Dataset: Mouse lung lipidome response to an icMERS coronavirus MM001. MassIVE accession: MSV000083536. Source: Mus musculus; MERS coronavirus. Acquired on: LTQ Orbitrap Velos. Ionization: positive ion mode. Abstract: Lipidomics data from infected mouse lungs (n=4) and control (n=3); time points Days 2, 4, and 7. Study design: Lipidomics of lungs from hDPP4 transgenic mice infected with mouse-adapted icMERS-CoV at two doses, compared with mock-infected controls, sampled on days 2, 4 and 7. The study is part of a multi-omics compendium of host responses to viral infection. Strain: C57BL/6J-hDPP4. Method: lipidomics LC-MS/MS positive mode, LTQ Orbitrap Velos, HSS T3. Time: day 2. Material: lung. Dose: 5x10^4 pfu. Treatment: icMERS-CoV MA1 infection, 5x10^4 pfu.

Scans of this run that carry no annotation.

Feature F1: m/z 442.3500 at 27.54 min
386.2326; 100
385.2289; 16
271.1538; 4
383.3146; 4
99.0442; 4
254.2839; 3
424.4119; 2
165.0903; 1
95.0854; 1
151.0772; 1
184.0698; 1
240.2415; 1
384.3471; 1

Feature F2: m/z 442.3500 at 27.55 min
386.2781; 100
425.3916; 56
424.3735; 22
407.3517; 19
385.3091; 14
325.3521; 13
343.3497; 10
151.0326; 9
383.4225; 8
397.4016; 7
299.3220; 5
382.3217; 5
384.3889; 5
271.2217; 4
410.4059; 4
387.2114; 2
406.3979; 2
379.4322; 2
169.1642; 2
396.4835; 2
109.0187; 1
401.2438; 1
315.1660; 1
389.3112; 1
400.1756; 1

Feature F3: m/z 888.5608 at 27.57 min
870.6699; 100
688.5625; 23
852.6508; 20
662.6120; 11
674.5587; 10
717.6892; 10
703.6481; 9
746.6151; 8
184.0953; 7
747.7239; 5
871.5964; 5
856.5963; 4
716.7832; 3
672.5755; 3
650.5657; 2
686.5815; 2
834.7764; 2
754.6979; 2
829.7299; 2
788.6010; 2
699.6641; 2
714.4235; 2
724.6311; 2
620.5463; 2
685.6963; 2
801.6702; 2
744.6075; 1
622.5487; 1

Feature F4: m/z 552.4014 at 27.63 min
534.5243; 100
184.1360; 69
535.4126; 5
411.4535; 3
239.2774; 2
496.4673; 2
494.6011; 1
509.4544; 1
125.0217; 1

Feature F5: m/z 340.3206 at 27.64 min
298.3599; 100
322.3365; 26
323.3404; 18
280.3427; 5
299.2987; 3
265.3344; 3
284.3146; 2
304.3127; 2
267.3246; 1

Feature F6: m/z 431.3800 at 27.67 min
244.1247; 100
228.1821; 49
413.3112; 40
320.9239; 27
318.9881; 18
227.1426; 17
173.0837; 16
403.3879; 14
163.0887; 14
312.3330; 14
209.1929; 12
198.2043; 11
343.1503; 11
193.1332; 9
211.0931; 9
175.0500; 9
226.1184; 8
181.1292; 8
414.3718; 7
385.4179; 6
386.3843; 6
375.2730; 6
272.2910; 5
148.9700; 5
95.0809; 5
311.2524; 5
242.9734; 5
371.3410; 4

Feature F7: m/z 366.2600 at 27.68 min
348.3428; 100
349.3496; 29
306.2618; 15
308.3104; 14
324.3813; 12
254.2883; 11
310.2849; 10
331.3405; 9
307.2302; 8
330.3415; 7
282.3401; 6
212.1747; 6
123.1642; 5
321.3844; 5
303.2782; 5
156.1927; 4
305.3373; 4
334.4018; 4
322.3931; 4
179.1849; 4
278.2825; 3
222.1939; 3
294.3040; 3
336.3814; 3
226.2426; 3
170.1585; 3
293.2556; 3
291.6783; 3

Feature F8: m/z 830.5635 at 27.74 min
812.6576; 100
690.5245; 29
689.6194; 28
794.6238; 24
184.0045; 14
671.5957; 9
674.5402; 5
771.5704; 5
672.5393; 5
341.2953; 4
645.6165; 3
496.5020; 3
686.6072; 2
813.7224; 2
392.3831; 2
787.4226; 2
653.6449; 2
776.7418; 2
390.3680; 2
742.5845; 2
798.7106; 2
769.6162; 1
702.6285; 1
478.4966; 1
740.7325; 1
795.6831; 1
717.6564; 1
660.5587; 1

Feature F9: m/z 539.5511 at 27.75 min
184.0732; 100
269.0991; 46
104.1071; 42
271.0931; 28
270.2789; 22
270.1048; 20
155.1176; 15
185.0767; 14
268.0906; 13
270.0806; 8
283.0465; 8
521.3858; 7
105.1098; 7
153.1384; 6
149.0459; 6
170.1411; 5
302.0612; 5
282.0497; 4
154.1210; 4
301.0605; 4
109.1016; 4
521.1849; 4
124.9989; 4
281.0540; 4
457.0917; 4
94.9138; 4
497.2560; 3
388.8416; 3

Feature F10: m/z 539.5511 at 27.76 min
521.5630; 100
522.4749; 68
271.2820; 29
269.1554; 22
479.3848; 16
506.3719; 11
507.4903; 9
481.3905; 8
408.4674; 7
523.3531; 6
503.4908; 5
441.2829; 5
463.4775; 4
480.4075; 4
504.4082; 4
185.1387; 4
284.3312; 4
493.6547; 4
494.4984; 3
283.2610; 3
272.1905; 3
282.3071; 3
398.3700; 3
293.3574; 2
496.5710; 2
476.5639; 2
393.3800; 2
530.7388; 2

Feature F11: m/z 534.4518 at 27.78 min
516.4833; 100
517.4478; 58
476.5432; 34
475.3772; 26
502.4569; 19
474.4178; 15
526.3914; 11
498.6625; 10
393.3252; 10
499.4284; 10
489.4836; 9
491.4431; 8
429.4452; 7
266.2242; 7
446.5416; 7
473.4959; 7
450.4406; 5
490.4641; 5
460.3943; 5
492.5357; 5
471.4124; 5
472.5013; 4
404.7599; 4
338.3568; 4
461.3839; 4
504.2452; 4
264.1305; 4
362.3942; 4

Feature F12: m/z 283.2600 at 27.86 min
247.2779; 100
237.2810; 90
223.2780; 60
255.2361; 47
156.1549; 30
243.8779; 28
196.2456; 23
241.2870; 17
86.1083; 17
113.1012; 16
130.9663; 14
116.1548; 13
213.2375; 12
99.9490; 12

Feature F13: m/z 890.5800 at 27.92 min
872.6925; 100
746.6071; 35
754.5873; 30
854.6853; 30
760.6416; 17
716.5958; 16
688.6071; 10
717.6436; 9
749.6844; 8
674.6110; 8
184.0996; 6
705.6512; 6
836.7106; 5
873.5640; 5
728.5219; 4
790.6095; 4
772.5657; 4
858.6274; 3
742.5870; 3
690.5854; 3
724.6974; 2
664.5531; 2
506.5077; 2
831.5901; 2
718.6392; 2
622.4828; 2
699.6210; 2
731.6989; 2

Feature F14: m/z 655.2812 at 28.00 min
638.3607; 100
637.4612; 12
341.2732; 4
281.2719; 3
636.3298; 1
364.3298; 1
365.3786; 1
263.2073; 1
514.4863; 1
597.5731; 1
342.4015; 1
595.5994; 1

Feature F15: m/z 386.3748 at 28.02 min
368.3917; 100
369.3257; 73
341.2705; 41
218.0883; 11
330.3333; 8
345.2261; 7
351.3353; 6
323.2321; 6
350.4099; 5
314.3696; 5
326.2407; 5
339.3698; 5
337.3662; 4
189.1407; 4
301.2992; 4
195.2132; 4
358.3867; 4
260.3187; 4
312.2837; 4
123.1057; 4
255.3010; 4
331.2859; 3
300.3646; 3
201.2113; 3
202.1551; 3
109.1370; 3
217.1227; 3
328.3518; 3

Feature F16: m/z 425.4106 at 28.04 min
425.4064; 100
407.3598; 66
369.3377; 43
408.4131; 30
303.2757; 21
365.4363; 16
312.3744; 11
367.4243; 11
313.3513; 10
397.2728; 9
389.4071; 7
384.3484; 6
383.3484; 6
366.3969; 6
187.2118; 5
325.3638; 5
393.4044; 5
285.2549; 4
151.0263; 4
368.2558; 4
379.3603; 4
253.2834; 4
337.2513; 4
380.8195; 4
409.3647; 3
348.2942; 3
355.2820; 3
251.2870; 3

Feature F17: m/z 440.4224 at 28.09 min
422.4800; 100
423.4859; 55
342.4200; 37
358.4036; 20
404.4320; 15
395.4015; 12
363.4071; 8
412.3239; 8
384.4518; 7
396.4690; 5
385.3217; 5
377.3974; 4
366.4494; 4
207.2373; 4
312.2979; 3
183.2260; 3
420.5035; 3
328.3472; 3
184.2273; 3
314.2988; 3
167.1961; 3
397.4413; 2
225.2494; 2
123.1606; 2

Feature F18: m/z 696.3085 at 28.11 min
598.5853; 100
430.2338; 92
547.5079; 83
412.2160; 52
678.5717; 35
356.2459; 14
555.5626; 14
341.3423; 13
263.1993; 11
616.5817; 11
258.2109; 9
679.5424; 9
677.6650; 9
374.2218; 9
529.5193; 8
597.6252; 8
276.2429; 7
490.5543; 6
653.5178; 6
387.2555; 5
636.5725; 5
638.6219; 4
637.6061; 4
652.5274; 4
338.2122; 4
664.6637; 3
511.5072; 3
635.6085; 3

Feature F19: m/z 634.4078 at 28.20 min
392.3572; 100
616.5188; 15
493.4334; 13
243.1707; 10
617.5067; 8
393.1531; 2
576.5099; 1
293.3224; 1

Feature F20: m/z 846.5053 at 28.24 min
828.6531; 100
705.6329; 36
810.6427; 20
661.7066; 14
687.6055; 12
814.7208; 7
184.0462; 7
728.5795; 6
796.6829; 5
669.6049; 5
341.3469; 5
792.7542; 4
660.4956; 4
786.5612; 4
670.6943; 4
620.4712; 3
704.5469; 3
812.7045; 3
787.7042; 3
496.5053; 3
803.6548; 3
392.3916; 3
674.6381; 3
646.6984; 3
829.7421; 3
632.4348; 3
785.5846; 2
630.5723; 2

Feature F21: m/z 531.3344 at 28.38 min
513.4698; 100
390.4798; 30
512.4490; 23
473.4301; 22
471.4628; 22
395.3960; 20
341.2816; 18
495.5641; 16
475.4279; 14
496.5852; 11
478.4939; 11
514.4232; 11
522.9667; 11
499.3302; 10
486.5325; 8
193.2351; 8
457.3487; 7
389.4195; 7
468.5321; 7
267.2786; 7
447.7519; 6
487.4374; 6
419.1360; 6
472.3898; 6
345.2936; 6
455.3111; 6
503.3666; 6
445.4367; 6

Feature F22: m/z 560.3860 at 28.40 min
542.4744; 100
473.4494; 56
543.5252; 49
541.5483; 38
525.5295; 11
515.4712; 11
502.4174; 11
501.4892; 10
383.4245; 10
523.5839; 10
500.5678; 9
417.3747; 8
419.4457; 8
497.5057; 8
528.4999; 8
524.5798; 7
472.5065; 7
462.5368; 6
551.1912; 6
552.0304; 6
489.5424; 6
469.4291; 5
516.5504; 5
293.1793; 5
429.2212; 5
264.2522; 5
504.6995; 4
418.3560; 4

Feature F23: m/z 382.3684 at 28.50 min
364.4022; 100
365.4106; 78
322.3001; 19
346.3891; 14
323.3379; 13
253.2456; 4
339.3608; 4
137.1466; 4
123.1291; 4

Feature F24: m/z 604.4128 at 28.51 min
132.0984; 100
586.4896; 52
517.3809; 16
587.5698; 16
546.5103; 14
463.4184; 14
185.0989; 13
499.4857; 10
559.5588; 8
544.6034; 6
569.6157; 6
336.0363; 5
545.5324; 4
321.2662; 4
541.4485; 4
392.4284; 4
568.5267; 4
320.3994; 4
572.5577; 3
530.3693; 3
560.5970; 3
492.5541; 3
184.2091; 3
265.2690; 3
319.3674; 3
347.2408; 3
506.5565; 3
256.2902; 3

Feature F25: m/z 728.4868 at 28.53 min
184.0336; 100
256.2784; 91
710.5751; 12
669.5638; 9
668.6040; 6
587.5022; 5
614.6304; 3
709.7014; 3
711.6433; 3
630.5965; 3
615.6791; 3
696.5461; 3
670.4984; 3
693.6212; 2
545.5611; 2
392.3806; 2
524.5268; 2
543.5237; 1
184.8686; 1
629.5605; 1
652.5660; 1
678.3956; 1
665.5448; 1
257.0949; 1
506.3615; 1
634.6431; 1
462.3477; 1
692.6852; 1

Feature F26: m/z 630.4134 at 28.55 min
392.3937; 100
239.1840; 20
612.5670; 13
489.4984; 7
165.0965; 2
181.2038; 1
613.6581; 1

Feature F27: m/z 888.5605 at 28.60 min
870.7198; 100
688.6322; 37
674.5717; 24
852.7131; 23
662.6099; 22
717.6215; 12
746.6442; 7
184.1493; 6
703.7196; 5
699.6708; 4
856.6514; 4
747.6932; 4
871.7095; 3
754.5767; 3
716.7382; 2
689.6447; 2
685.8223; 2
801.7643; 2
829.7864; 2
828.7339; 2
722.6934; 1
834.8729; 1
728.7788; 1
718.6898; 1
830.7169; 1
700.6473; 1
838.7328; 1
620.6471; 1

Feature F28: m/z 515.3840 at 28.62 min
497.5096; 100
459.3740; 37
498.4637; 31
457.3551; 19
455.3689; 14
441.4330; 8
471.3274; 7
469.3292; 6
483.5701; 6
472.0352; 5
456.3885; 5
480.4777; 5
377.4513; 5
473.5159; 4
431.4341; 4
499.7094; 4
470.3144; 4
383.3936; 4
135.1664; 4
413.4203; 3
157.1761; 3
479.4250; 3
341.3358; 3
147.1248; 3
373.2746; 3
255.1448; 3
506.5683; 3
353.3057; 3

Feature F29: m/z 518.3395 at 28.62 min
417.2193; 100
473.2813; 56
361.1564; 15
459.2484; 3
104.1073; 2

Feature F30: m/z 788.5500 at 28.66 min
770.6118; 100
184.0257; 32
647.5983; 13
603.6315; 9
711.5830; 5
650.5557; 4
756.6365; 3
771.6045; 2
752.6366; 2
754.5952; 2
615.6238; 2
729.6576; 2
